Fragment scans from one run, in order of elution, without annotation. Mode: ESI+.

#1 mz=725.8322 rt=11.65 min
* 117.0947   38
* 380.2469   46
* 389.2519   48
* 409.2682   62
* 438.2896   74
* 447.2929   61
* 467.3102   74
* 496.3303   63
* 505.3344   51
* 525.3506   54
* 563.3753   46
* 621.4171   52
* 679.4584   61
* 725.8318   1000

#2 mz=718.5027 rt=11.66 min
* 117.0942   768
* 175.1358   614
* 380.2472   520
* 389.2507   708
* 409.2688   788
* 438.2900   870
* 447.2926   1000
* 467.3088   815
* 496.3306   665
* 505.3340   817
* 525.3511   591
* 563.3762   748
* 621.4172   735
* 679.4594   789

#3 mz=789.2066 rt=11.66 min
* 117.0942   50
* 175.1365   36
* 409.2716   35
* 417.2665   33
* 438.2892   34
* 447.2922   40
* 467.3074   34
* 475.3073   47
* 504.3288   46
* 505.3334   35
* 533.3458   37
* 591.3888   33
* 725.8265   37
* 789.2055   1000

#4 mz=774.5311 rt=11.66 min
* 117.0954   40
* 175.1358   40
* 424.2706   40
* 438.2898   48
* 453.2934   47
* 467.3095   59
* 482.3147   49
* 511.3359   46
* 725.4937   83
* 725.8333   118
* 726.1649   71
* 726.5010   43
* 755.1808   55
* 774.5297   1000

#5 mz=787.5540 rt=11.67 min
* 117.0951   881
* 157.1240   775
* 175.1363   775
* 417.2673   757
* 438.2897   863
* 446.2868   749
* 447.2926   873
* 467.3081   866
* 475.3055   800
* 496.3300   769
* 504.3277   799
* 679.4649   813
* 737.5004   1000
* 740.5097   771

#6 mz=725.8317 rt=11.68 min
* 380.2475   42
* 389.2519   43
* 409.2676   61
* 438.2889   74
* 447.2934   58
* 467.3098   70
* 496.3304   60
* 505.3337   49
* 525.3512   49
* 554.3722   39
* 563.3759   40
* 621.4174   49
* 679.4589   54
* 725.8318   1000

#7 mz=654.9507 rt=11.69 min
* 117.0947   645
* 380.2509   658
* 395.2560   684
* 409.2656   579
* 460.3029   541
* 467.3064   550
* 496.3314   639
* 525.3516   1000
* 540.3576   531
* 554.3713   633
* 612.4120   609
* 621.4109   654
* 652.4344   683
* 652.6912   729

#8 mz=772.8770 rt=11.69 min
* 117.0944   416
* 424.2730   323
* 453.2904   470
* 467.3123   377
* 482.3140   356
* 496.3320   418
* 511.3342   408
* 679.4612   391
* 725.4967   748
* 725.8320   1000
* 726.1663   571
* 769.5200   590
* 769.8569   844
* 770.1921   614

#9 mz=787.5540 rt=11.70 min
* 117.0950   843
* 157.1262   824
* 175.1359   1000
* 438.2898   727
* 446.2882   839
* 447.2908   885
* 467.3081   833
* 475.3062   807
* 496.3322   684
* 504.3281   667
* 533.3519   683
* 679.4590   664
* 725.4926   637
* 737.5015   708

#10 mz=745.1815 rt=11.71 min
* 380.2485   66
* 409.2676   82
* 438.2914   67
* 467.3102   98
* 496.3328   104
* 525.3550   83
* 725.4981   652
* 725.8340   665
* 726.1684   400
* 726.5005   182
* 737.5000   75
* 741.5136   208
* 741.8478   97
* 745.1807   1000

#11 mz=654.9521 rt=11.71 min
* 389.2500   673
* 409.2702   825
* 424.2697   600
* 438.2886   721
* 447.2915   673
* 467.3138   1000
* 482.3155   842
* 496.3299   840
* 505.3232   758
* 525.3541   926
* 525.8483   651
* 554.3804   617
* 583.3927   610
* 652.6849   738

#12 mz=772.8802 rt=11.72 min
* 175.1363   448
* 409.2693   525
* 453.2963   617
* 482.3156   417
* 496.3333   403
* 511.3348   522
* 540.3610   461
* 725.5001   705
* 725.8353   1000
* 726.1679   780
* 737.5068   539
* 767.5129   470
* 769.5200   591
* 769.8615   518

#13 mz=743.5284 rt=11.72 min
* 467.3104   31
* 496.3330   31
* 725.4982   170
* 725.8335   164
* 726.1677   90
* 740.1750   673
* 740.5087   1000
* 740.8436   665
* 741.1780   323
* 741.5128   133
* 741.8502   46

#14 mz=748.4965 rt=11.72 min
* 725.4994   429
* 725.8345   506
* 726.1674   317
* 726.5009   174
* 726.8373   63
* 744.8466   622
* 745.1810   1000
* 745.5161   729
* 745.8486   362
* 746.1837   138
* 746.5195   39

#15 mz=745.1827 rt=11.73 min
* 409.2696   80
* 438.2910   87
* 447.2954   77
* 467.3108   106
* 496.3336   91
* 505.3362   57
* 525.3552   63
* 725.5016   457
* 725.8352   486
* 726.1693   315
* 726.5036   148
* 737.5045   80
* 741.5136   125
* 745.1829   1000

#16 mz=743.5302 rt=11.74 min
* 409.2706   44
* 438.2905   52
* 467.3126   42
* 496.3305   42
* 725.4999   181
* 725.8365   195
* 726.1677   97
* 737.5038   39
* 740.1765   668
* 740.5105   1000
* 740.8447   690
* 741.1802   322
* 741.5139   118
* 741.8461   54

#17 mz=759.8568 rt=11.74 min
* 117.0956   42
* 402.2633   47
* 409.2702   47
* 431.2824   43
* 438.2919   42
* 460.3047   47
* 467.3076   41
* 489.3246   48
* 518.3455   45
* 679.4606   43
* 740.1770   93
* 740.5104   96
* 740.8430   54
* 759.8583   1000

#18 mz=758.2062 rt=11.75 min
* 117.0952   238
* 402.2635   188
* 431.2832   156
* 438.2919   164
* 447.2945   171
* 460.3037   187
* 489.3246   177
* 737.5024   188
* 740.1746   273
* 740.5103   252
* 754.8538   685
* 755.1875   1000
* 755.5212   758
* 755.8555   409

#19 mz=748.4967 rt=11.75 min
* 725.5007   310
* 725.8350   376
* 726.1677   240
* 726.5049   124
* 726.8386   55
* 744.8478   641
* 745.1830   1000
* 745.5159   770
* 745.8517   387
* 746.1844   144
* 746.5211   54

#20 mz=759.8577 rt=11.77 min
* 117.0950   46
* 402.2640   45
* 409.2696   58
* 438.2896   40
* 460.3035   40
* 467.3105   61
* 489.3222   47
* 518.3469   43
* 525.3527   38
* 737.5018   41
* 740.1757   75
* 740.5098   71
* 740.8404   57
* 759.8577   1000

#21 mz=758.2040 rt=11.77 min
* 117.0948   326
* 409.2689   307
* 431.2847   349
* 438.2896   307
* 460.3050   345
* 467.3097   305
* 489.3213   352
* 496.3296   295
* 665.4491   282
* 740.1758   376
* 754.8531   681
* 755.1852   1000
* 755.5199   721
* 755.8563   426

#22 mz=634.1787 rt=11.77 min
* 158.9680   86
* 226.9536   177
* 389.2524   29
* 402.2643   26
* 409.2675   35
* 438.2896   30
* 482.3129   32
* 504.8354   28
* 533.3505   27
* 548.3553   28
* 630.9233   36
* 631.4018   60
* 632.4118   51
* 634.1785   1000

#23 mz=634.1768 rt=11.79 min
* 117.0936   29
* 158.9675   70
* 226.9529   153
* 431.2824   29
* 467.3119   48
* 496.3323   32
* 497.3277   27
* 525.3506   32
* 554.3734   33
* 630.6685   28
* 630.9203   27
* 631.4036   83
* 632.4118   29
* 634.1781   1000

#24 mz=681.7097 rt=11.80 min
* 117.0944   72
* 157.1268   56
* 389.2511   50
* 439.2784   55
* 475.3028   53
* 525.3525   54
* 666.9512   62
* 667.4438   70
* 678.2040   266
* 678.4531   279
* 678.7083   200
* 678.9509   56
* 679.4571   79
* 681.7067   1000

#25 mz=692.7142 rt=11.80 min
* 117.0946   83
* 389.2507   50
* 409.2708   70
* 417.2648   48
* 439.2815   59
* 475.3098   50
* 496.3240   57
* 497.3279   59
* 526.3424   50
* 678.2053   48
* 689.2104   121
* 689.4623   135
* 689.7051   66
* 692.7136   1000

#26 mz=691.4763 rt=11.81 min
* 117.0936   285
* 175.1359   280
* 438.2865   233
* 447.2887   244
* 467.3093   274
* 468.2987   231
* 496.3292   295
* 497.3192   226
* 612.4170   250
* 688.9546   565
* 689.2106   489
* 689.4554   1000
* 689.7177   329
* 691.4698   466

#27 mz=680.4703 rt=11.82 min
* 99.0847   208
* 117.0947   208
* 175.1364   150
* 438.2907   144
* 439.2829   161
* 467.3091   167
* 505.3298   142
* 677.4102   518
* 677.9537   907
* 678.2059   1000
* 678.4604   869
* 678.7072   410
* 678.9621   246
* 680.4667   182

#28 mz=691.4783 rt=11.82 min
* 117.0954   398
* 175.1362   577
* 409.2703   446
* 438.2898   385
* 439.2848   383
* 467.3074   424
* 496.3341   602
* 621.4198   472
* 670.9481   620
* 688.9581   989
* 689.2125   935
* 689.4619   1000
* 689.7119   410
* 691.4716   424

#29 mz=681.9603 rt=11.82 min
* 117.0946   80
* 389.2523   69
* 439.2831   86
* 446.2906   80
* 475.3092   63
* 482.3196   67
* 497.3258   67
* 504.3330   72
* 526.3426   89
* 678.4540   138
* 678.7053   99
* 678.9666   82
* 679.4554   98
* 681.9612   1000

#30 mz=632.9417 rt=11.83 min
* 90.9807   194
* 158.9685   439
* 226.9557   1000
* 438.2875   258
* 460.3023   180
* 461.2898   176
* 467.3129   360
* 490.3172   238
* 496.3408   246
* 525.3474   281
* 554.3777   192
* 577.3788   179
* 630.6798   193
* 631.4033   631

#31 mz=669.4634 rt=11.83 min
* 158.9688   121
* 226.9552   222
* 409.2679   86
* 475.3106   86
* 497.3221   106
* 665.9615   170
* 666.2089   352
* 666.4576   219
* 666.7064   163
* 666.9489   666
* 667.1972   973
* 667.4482   1000
* 667.6989   609
* 667.9569   141

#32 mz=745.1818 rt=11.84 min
* 380.2490   56
* 409.2685   75
* 438.2911   86
* 447.2953   67
* 467.3117   98
* 496.3336   82
* 525.3544   55
* 621.4217   52
* 679.4598   60
* 725.5014   91
* 725.8353   97
* 726.1678   61
* 737.5023   61
* 745.1824   1000

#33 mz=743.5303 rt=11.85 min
* 409.2701   309
* 438.2905   326
* 447.2954   285
* 467.3121   376
* 496.3327   280
* 525.3528   256
* 679.4631   291
* 725.5005   370
* 725.8334   288
* 737.5036   341
* 740.1749   680
* 740.5096   1000
* 740.8448   619
* 741.1783   345

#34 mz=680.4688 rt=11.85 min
* 133.0891   192
* 175.1366   182
* 417.2643   193
* 468.2993   192
* 583.3934   244
* 621.4188   185
* 667.2065   188
* 677.4095   839
* 677.9521   586
* 678.2065   1000
* 678.4513   690
* 678.7016   250
* 678.9636   200
* 680.4674   310

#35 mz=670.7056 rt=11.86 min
* 157.1239   37
* 417.2601   37
* 438.7972   39
* 446.2907   44
* 453.2940   48
* 591.3879   40
* 656.4473   52
* 666.9453   52
* 667.1989   195
* 667.4482   258
* 667.7011   157
* 667.9523   87
* 668.1989   45
* 670.7023   1000

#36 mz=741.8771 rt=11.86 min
* 117.0953   387
* 380.2509   355
* 389.2542   328
* 409.2704   503
* 438.2906   589
* 447.2955   413
* 467.3113   641
* 496.3322   472
* 505.3357   386
* 525.3540   482
* 621.4203   340
* 679.4622   384
* 737.5025   441
* 740.1754   1000

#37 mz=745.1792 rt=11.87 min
* 380.2481   54
* 389.2523   53
* 409.2679   67
* 438.2884   77
* 447.2932   59
* 467.3102   78
* 496.3300   79
* 525.3528   55
* 554.3721   47
* 679.4589   52
* 725.4969   55
* 725.8301   52
* 737.5009   61
* 745.1801   1000

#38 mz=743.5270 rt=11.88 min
* 389.2516   416
* 409.2692   444
* 438.2880   608
* 447.2932   509
* 467.3106   553
* 496.3308   628
* 505.3341   488
* 525.3526   457
* 679.4569   523
* 725.8315   405
* 737.4996   547
* 740.1734   662
* 740.5052   1000
* 740.8438   569

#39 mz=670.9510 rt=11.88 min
* 417.2658   61
* 438.2901   75
* 467.3086   65
* 468.2982   65
* 504.3290   63
* 540.3541   61
* 541.3465   60
* 569.3840   61
* 667.1975   70
* 667.4431   223
* 667.6974   106
* 667.9510   91
* 669.4347   212
* 670.9520   1000

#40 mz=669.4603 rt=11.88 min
* 117.0937   187
* 158.9670   172
* 226.9538   257
* 563.3649   146
* 665.9493   191
* 666.2054   422
* 666.4542   341
* 666.7103   193
* 666.9462   691
* 667.1061   137
* 667.1982   1000
* 667.4451   737
* 667.6965   577
* 667.9457   161

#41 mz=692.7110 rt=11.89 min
* 117.0949   56
* 409.2656   56
* 438.2929   103
* 439.2791   65
* 467.3125   83
* 482.3158   53
* 496.3336   56
* 496.8353   58
* 525.3555   81
* 547.3605   53
* 554.3680   68
* 621.4092   58
* 689.4529   66
* 692.7141   1000

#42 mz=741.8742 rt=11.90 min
* 380.2478   574
* 389.2516   534
* 409.2680   741
* 438.2889   904
* 447.2939   659
* 467.3102   1000
* 496.3300   836
* 505.3330   516
* 525.3527   681
* 554.3721   573
* 621.4188   550
* 679.4592   605
* 737.5022   715
* 740.1735   625

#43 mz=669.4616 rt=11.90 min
* 87.0485   174
* 226.9536   380
* 417.2666   166
* 424.2710   193
* 438.2814   172
* 554.3697   229
* 555.3714   174
* 666.2077   477
* 666.4539   528
* 666.7086   245
* 666.9474   1000
* 667.1934   968
* 667.4479   906
* 667.7004   515

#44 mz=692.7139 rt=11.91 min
* 117.0940   108
* 380.2477   55
* 409.2686   121
* 431.2786   57
* 438.2920   74
* 447.2898   56
* 467.3075   71
* 496.3338   86
* 505.3305   61
* 525.3552   80
* 554.3710   64
* 555.3624   63
* 689.4569   58
* 692.7145   1000

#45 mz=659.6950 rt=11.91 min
* 424.2775   38
* 431.2830   40
* 438.2866   34
* 453.2964   36
* 460.3090   34
* 467.3135   40
* 554.3704   47
* 644.9332   35
* 655.9386   39
* 656.1910   246
* 656.4397   295
* 656.6923   173
* 656.9398   89
* 659.6942   1000

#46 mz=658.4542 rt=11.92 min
* 117.0967   91
* 380.2458   89
* 389.2499   79
* 447.2937   92
* 467.3115   190
* 496.8340   119
* 525.8539   97
* 613.4016   87
* 645.1864   93
* 655.9373   601
* 656.1877   1000
* 656.4395   732
* 656.6913   463
* 656.9390   269

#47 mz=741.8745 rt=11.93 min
* 117.0946   516
* 380.2478   616
* 389.2527   515
* 409.2701   710
* 438.2892   992
* 447.2937   665
* 467.3101   1000
* 496.3307   917
* 505.3342   539
* 525.3509   665
* 554.3724   542
* 621.4191   612
* 679.4611   632
* 737.4987   754

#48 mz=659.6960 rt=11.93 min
* 175.1374   43
* 417.2645   61
* 424.2752   40
* 438.2901   55
* 446.2841   44
* 453.2972   46
* 482.3144   52
* 569.3783   56
* 655.9363   68
* 656.1900   227
* 656.4402   256
* 656.6905   192
* 656.9424   61
* 659.6935   1000

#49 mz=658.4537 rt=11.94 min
* 388.2466   115
* 409.2683   162
* 438.2868   144
* 467.3079   126
* 496.3321   142
* 525.8558   130
* 540.3612   134
* 563.3704   110
* 569.3761   136
* 655.9387   945
* 656.1896   1000
* 656.4398   968
* 656.6937   653
* 656.9399   246

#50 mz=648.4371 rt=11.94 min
* 226.9534   75
* 467.3115   53
* 489.3264   53
* 563.3759   50
* 644.9323   432
* 645.1835   753
* 645.4335   772
* 645.6824   469
* 645.8665   54
* 645.9370   200
* 646.1867   68
* 646.4340   132
* 646.9323   89
* 648.4386   1000

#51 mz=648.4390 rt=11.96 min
* 467.3075   61
* 518.3412   53
* 525.3520   55
* 525.8558   58
* 526.3546   56
* 644.9341   376
* 645.1832   695
* 645.4341   880
* 645.6844   370
* 645.9338   173
* 646.1901   96
* 646.4271   101
* 646.9312   67
* 648.4360   1000

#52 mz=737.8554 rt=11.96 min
* 117.0945   870
* 175.1362   701
* 380.2487   554
* 389.2534   770
* 409.2699   870
* 438.2888   962
* 447.2930   1000
* 467.3106   868
* 496.3295   790
* 505.3351   972
* 525.3529   684
* 563.3762   790
* 621.4162   841
* 679.4598   755

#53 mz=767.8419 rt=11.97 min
* 117.0946   34
* 226.9550   66
* 438.2881   33
* 744.8459   921
* 745.1801   1000
* 745.5142   698
* 745.8468   360
* 746.1791   137
* 764.1907   561
* 764.5258   886
* 764.8629   701
* 765.1932   389
* 765.5258   158
* 765.8612   54

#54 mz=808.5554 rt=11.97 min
* 99.0852   37
* 117.0947   44
* 409.2690   35
* 438.2916   47
* 475.3090   34
* 496.3292   35
* 504.3253   40
* 525.3528   38
* 745.1756   41
* 759.5219   36
* 759.8568   69
* 760.1899   38
* 795.5410   38
* 808.5540   1000

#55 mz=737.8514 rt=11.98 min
* 117.0948   741
* 175.1358   597
* 380.2490   580
* 389.2530   618
* 409.2682   700
* 438.2909   1000
* 447.2944   890
* 467.3083   980
* 496.3299   749
* 505.3359   693
* 525.3522   551
* 563.3761   714
* 621.4162   642
* 679.4576   608

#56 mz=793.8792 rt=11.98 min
* 117.0952   41
* 175.1370   40
* 438.2876   67
* 447.2906   40
* 482.3155   45
* 496.3310   47
* 511.3344   43
* 525.3510   41
* 744.8434   141
* 745.1801   131
* 745.5143   94
* 745.8521   50
* 774.5363   55
* 793.8781   1000

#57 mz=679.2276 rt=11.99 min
* 99.0847   266
* 380.2487   278
* 438.2908   428
* 447.2949   272
* 460.3075   280
* 496.3296   477
* 525.3536   367
* 554.3732   329
* 583.3921   276
* 621.4142   285
* 659.4443   413
* 659.6937   570
* 659.9456   502
* 677.4099   1000

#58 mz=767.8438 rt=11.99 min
* 226.9540   44
* 744.8452   786
* 745.1799   922
* 745.5142   533
* 745.8480   344
* 746.1830   142
* 746.5157   50
* 764.1924   630
* 764.5256   1000
* 764.8619   715
* 765.1946   367
* 765.5284   168
* 765.8633   54

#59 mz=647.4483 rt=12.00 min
* 351.2256   64
* 380.2493   103
* 389.2527   73
* 424.2686   102
* 438.2876   116
* 467.3102   213
* 467.8134   77
* 496.3312   130
* 518.8406   72
* 644.9324   577
* 645.1840   1000
* 645.4371   727
* 645.6866   394
* 645.9355   269

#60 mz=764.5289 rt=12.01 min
* 409.2700   89
* 438.2900   99
* 467.3083   92
* 525.3532   80
* 737.5029   76
* 744.8464   749
* 745.1818   871
* 745.5165   526
* 745.8519   237
* 746.1840   88
* 760.5266   78
* 760.8607   302
* 761.1921   137
* 764.5291   1000

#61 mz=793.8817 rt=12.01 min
* 117.0952   38
* 409.2682   47
* 424.2747   44
* 438.2905   37
* 453.2972   50
* 467.3095   47
* 525.3504   39
* 540.3581   34
* 744.8456   97
* 745.1808   155
* 745.5181   78
* 745.8517   40
* 774.1988   36
* 793.8800   1000

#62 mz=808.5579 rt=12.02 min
* 99.0846   52
* 117.0964   57
* 157.1254   50
* 175.1364   45
* 438.2902   59
* 446.2890   42
* 447.2935   51
* 467.3120   47
* 475.3100   52
* 562.3683   38
* 737.5072   43
* 745.1810   39
* 759.8583   50
* 808.5556   1000

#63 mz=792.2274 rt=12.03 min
* 117.0951   600
* 175.1365   586
* 438.2890   516
* 467.3112   495
* 482.3151   410
* 511.3402   543
* 525.3515   502
* 709.4687   498
* 737.5020   488
* 744.8490   1000
* 745.1772   958
* 745.5153   989
* 788.8691   570
* 789.2079   668

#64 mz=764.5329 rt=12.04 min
* 409.2700   109
* 438.2917   124
* 467.3114   113
* 496.3350   100
* 525.3497   79
* 737.5020   80
* 744.8477   640
* 745.1813   652
* 745.5181   461
* 745.8488   192
* 760.5270   79
* 760.8610   183
* 761.1982   81
* 764.5295   1000

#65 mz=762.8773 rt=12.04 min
* 438.2901   33
* 447.2940   43
* 467.3133   39
* 679.4647   32
* 744.8485   179
* 745.1824   213
* 745.5197   100
* 745.8482   34
* 759.5242   740
* 759.8586   1000
* 760.1923   742
* 760.5278   365
* 760.8622   149
* 761.1929   43

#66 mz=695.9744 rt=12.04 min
* 117.0959   110
* 496.3340   116
* 525.3498   136
* 659.6984   107
* 681.4557   113
* 681.7076   163
* 681.9595   192
* 682.2166   93
* 692.4639   647
* 692.7150   983
* 692.9660   886
* 693.2184   603
* 693.4696   345
* 695.9717   1000

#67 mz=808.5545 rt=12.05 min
* 99.0839   35
* 117.0947   44
* 233.1792   31
* 438.2942   40
* 447.2929   38
* 467.3102   39
* 475.3118   36
* 496.3362   40
* 504.3305   39
* 533.3541   48
* 621.4213   40
* 745.1804   33
* 795.5464   40
* 808.5569   1000

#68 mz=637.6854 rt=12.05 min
* 117.0940   80
* 158.9687   74
* 226.9543   286
* 409.2727   59
* 438.2920   81
* 453.2981   66
* 467.3074   82
* 467.8151   58
* 621.4274   51
* 634.1802   424
* 634.4285   378
* 634.6815   257
* 634.9272   94
* 637.6816   1000

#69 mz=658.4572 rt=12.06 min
* 380.2497   408
* 389.2561   435
* 409.2720   636
* 438.2938   1000
* 467.3089   472
* 483.3115   448
* 496.3317   578
* 512.3304   466
* 525.3489   618
* 547.3680   433
* 655.9492   435
* 656.2003   642
* 656.4500   654
* 656.6970   453

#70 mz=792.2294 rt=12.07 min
* 117.0957   529
* 157.1275   433
* 175.1369   491
* 409.2682   442
* 424.2760   579
* 438.2904   549
* 447.2973   452
* 453.2958   583
* 467.3105   486
* 482.3186   527
* 511.3379   591
* 744.8525   907
* 745.1850   1000
* 745.5159   552

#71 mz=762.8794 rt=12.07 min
* 117.0948   52
* 409.2699   50
* 438.2908   55
* 467.3104   58
* 496.3322   53
* 744.8472   208
* 745.1830   182
* 745.5164   109
* 745.8507   49
* 759.5233   695
* 759.8586   1000
* 760.1920   696
* 760.5259   300
* 760.8585   133

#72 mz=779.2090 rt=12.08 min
* 117.0951   66
* 175.1367   56
* 431.2812   54
* 438.2915   59
* 460.3035   63
* 467.3098   47
* 489.3248   58
* 518.3461   58
* 525.3503   59
* 679.4620   50
* 759.5237   80
* 759.8575   92
* 760.1902   51
* 779.2065   1000

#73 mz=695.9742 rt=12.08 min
* 117.0950   116
* 175.1365   99
* 226.9526   98
* 409.2683   102
* 525.3521   102
* 681.4594   136
* 681.7069   127
* 692.4683   409
* 692.7159   617
* 692.9651   634
* 693.2177   480
* 693.4697   332
* 693.7185   139
* 695.9717   1000

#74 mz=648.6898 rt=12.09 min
* 175.1385   32
* 380.2480   30
* 409.2694   30
* 438.2880   39
* 460.3037   39
* 467.3141   38
* 489.3305   33
* 490.3178   35
* 496.3316   42
* 525.3541   50
* 554.3778   37
* 621.4221   35
* 645.4392   59
* 648.6908   1000

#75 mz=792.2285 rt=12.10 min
* 117.0944   804
* 409.2706   579
* 424.2765   726
* 438.2900   693
* 447.2948   668
* 453.2988   876
* 467.3090   682
* 482.3159   830
* 511.3365   724
* 525.3543   544
* 737.4999   568
* 744.8490   657
* 745.1836   1000
* 745.5183   597

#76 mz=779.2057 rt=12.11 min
* 117.0962   70
* 402.2623   49
* 409.2686   56
* 431.2825   57
* 438.2919   64
* 460.3035   63
* 467.3124   62
* 489.3246   50
* 496.3352   74
* 518.3486   76
* 525.3563   57
* 759.5263   51
* 759.8586   55
* 779.2070   1000

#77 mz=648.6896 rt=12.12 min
* 117.0957   45
* 409.2709   32
* 438.2921   53
* 438.7975   34
* 467.3140   33
* 496.3337   61
* 518.3438   39
* 525.3505   38
* 547.3699   33
* 548.3568   38
* 577.3771   33
* 583.3964   34
* 621.4195   40
* 648.6902   1000

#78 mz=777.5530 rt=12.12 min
* 117.0950   528
* 175.1371   435
* 186.1284   393
* 431.2816   398
* 438.2891   508
* 460.3039   460
* 467.3134   430
* 489.3221   418
* 496.3324   398
* 518.3446   427
* 679.4597   383
* 774.2007   706
* 774.5329   1000
* 774.8681   840

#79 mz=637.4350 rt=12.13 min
* 226.9550   75
* 389.2558   58
* 438.2899   70
* 467.3115   80
* 496.3327   64
* 525.3526   71
* 554.8752   61
* 621.4128   56
* 633.9195   62
* 634.1793   207
* 634.4286   220
* 634.6741   83
* 634.9312   84
* 637.4337   1000

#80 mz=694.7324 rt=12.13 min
* 117.0944   237
* 175.1384   184
* 233.1776   156
* 389.2503   156
* 438.2877   188
* 446.2899   152
* 505.3328   165
* 681.7121   153
* 691.4664   183
* 691.7266   304
* 692.4658   806
* 692.7144   1000
* 692.9644   882
* 693.2180   416

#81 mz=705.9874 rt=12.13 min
* 87.0475   321
* 117.0948   675
* 175.1382   330
* 438.2917   288
* 496.3311   349
* 505.3302   318
* 526.3488   290
* 679.4572   344
* 685.4556   283
* 703.4767   787
* 703.7255   1000
* 703.9733   952
* 704.2261   525
* 704.4805   442

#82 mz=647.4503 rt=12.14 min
* 380.2481   820
* 409.2638   685
* 438.2899   957
* 447.2939   704
* 467.3130   736
* 496.3295   779
* 525.3490   721
* 525.8516   659
* 554.3752   816
* 583.3978   731
* 621.4165   723
* 644.9356   719
* 645.1860   1000
* 645.4280   625

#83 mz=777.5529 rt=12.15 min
* 117.0947   1000
* 157.1260   747
* 175.1369   900
* 233.1785   588
* 431.2802   715
* 438.2890   679
* 460.3024   936
* 467.3123   777
* 489.3218   896
* 518.3443   807
* 547.3649   643
* 774.1993   791
* 774.5314   743
* 774.8671   758

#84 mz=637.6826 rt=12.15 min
* 226.9541   60
* 380.2511   48
* 389.2525   49
* 409.2706   62
* 438.2877   93
* 467.3099   89
* 496.3330   67
* 525.3498   74
* 554.3733   51
* 621.4204   63
* 634.1771   107
* 634.4286   142
* 634.6751   61
* 637.6812   1000

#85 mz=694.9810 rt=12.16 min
* 117.0950   369
* 157.1249   199
* 175.1363   303
* 409.2696   235
* 467.3120   280
* 496.3336   229
* 691.4713   327
* 691.9722   291
* 692.4639   768
* 692.7189   1000
* 692.9642   842
* 693.2197   582
* 693.4638   451
* 694.9833   209

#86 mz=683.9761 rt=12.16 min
* 447.2927   129
* 467.3127   105
* 496.3336   103
* 670.6992   118
* 679.4615   110
* 680.4736   185
* 680.7165   277
* 680.9705   218
* 681.2163   170
* 681.4568   658
* 681.7089   1000
* 681.9593   757
* 682.2114   528
* 682.4677   218

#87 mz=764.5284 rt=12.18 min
* 380.2498   70
* 409.2701   105
* 438.2932   118
* 447.2961   76
* 467.3118   105
* 496.3331   110
* 525.3549   84
* 554.3765   75
* 679.4627   74
* 737.5050   80
* 744.8458   108
* 745.1828   120
* 745.5133   74
* 764.5296   1000

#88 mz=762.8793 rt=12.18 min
* 409.2694   219
* 438.2905   299
* 447.2956   229
* 467.3121   249
* 496.3329   265
* 525.3531   201
* 679.4592   207
* 737.5024   245
* 744.8488   213
* 745.1830   254
* 759.5235   767
* 759.8593   1000
* 760.1935   714
* 760.5265   323

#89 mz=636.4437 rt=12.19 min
* 117.0954   820
* 226.9554   638
* 389.2541   592
* 409.2722   807
* 438.2892   535
* 467.3156   765
* 496.3358   533
* 496.8379   524
* 525.3497   489
* 583.3954   721
* 621.4225   544
* 633.9293   954
* 634.1802   1000
* 634.4345   987

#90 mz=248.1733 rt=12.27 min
* 107.0646   107
* 124.0909   1000
* 125.0934   96
* 148.0915   275
* 165.1210   45
* 189.1162   36

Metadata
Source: Mus musculus
Acquired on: impact
Sample: material: feces; time: day 49 post-infection; infection phase: post; health: Chagas disease (infected); method: LC-MS C18 positive ESI, maXis Impact; latitude and longitude as deposited: 32.84 N, 117.26 W; extract: 50% methanol; treatment: Trypanosoma cruzi infection (CL+Luc)
